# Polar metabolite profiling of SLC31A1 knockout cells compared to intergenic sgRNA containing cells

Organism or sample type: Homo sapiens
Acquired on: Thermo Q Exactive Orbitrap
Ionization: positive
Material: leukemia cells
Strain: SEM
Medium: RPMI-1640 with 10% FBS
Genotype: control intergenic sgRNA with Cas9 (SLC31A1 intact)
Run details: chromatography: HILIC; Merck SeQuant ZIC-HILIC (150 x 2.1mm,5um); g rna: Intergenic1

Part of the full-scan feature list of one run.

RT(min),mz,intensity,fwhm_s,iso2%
0.38,118.086,2.2e6,7,-
0.38,172.133,1.0e6,26,-
0.49,85.076,1.3e6,10,-
0.49,103.087,4.1e5,10,-
0.51,119.081,2.3e5,10,-
0.81,172.133,1.0e6,57,-
0.95,237.196,1.4e6,71,-
1.04,144.982,3.1e5,87,-
1.16,130.159,9.4e5,35,-
1.20,85.076,9.6e5,5,-
1.20,103.087,3.9e5,5,-
1.36,112.087,1.8e6,5,-
1.36,98.071,1.6e6,5,-
1.36,73.076,1.6e6,5,-
1.36,140.082,1.0e6,5,-
1.36,101.071,9.1e5,5,-
1.36,137.082,8.7e5,5,-
1.36,97.076,7.8e5,5,-
1.36,154.097,5.4e5,5,-
1.36,110.071,4.8e5,5,-
1.36,151.098,4.8e5,5,-
1.36,102.066,4.3e5,5,-
1.36,179.093,4.1e5,5,-
1.36,123.066,3.6e5,5,-
1.36,136.087,3.5e5,5,-
1.36,193.108,3.4e5,7,-
1.36,163.098,3.3e5,5,-
1.36,152.082,3.2e5,5,-
1.36,170.092,3.2e5,12,-
1.36,149.082,3.0e5,5,-
1.36,126.066,3.0e5,5,-
1.36,167.093,2.9e5,5,-
1.36,145.097,2.9e5,5,-
1.36,141.077,2.9e5,6,-
1.36,156.077,2.8e5,5,-
1.36,117.066,2.7e5,5,-
1.36,175.098,2.6e5,5,-
1.36,113.071,2.6e5,5,-
1.36,164.093,2.3e5,5,-
1.36,139.098,2.2e5,5,-
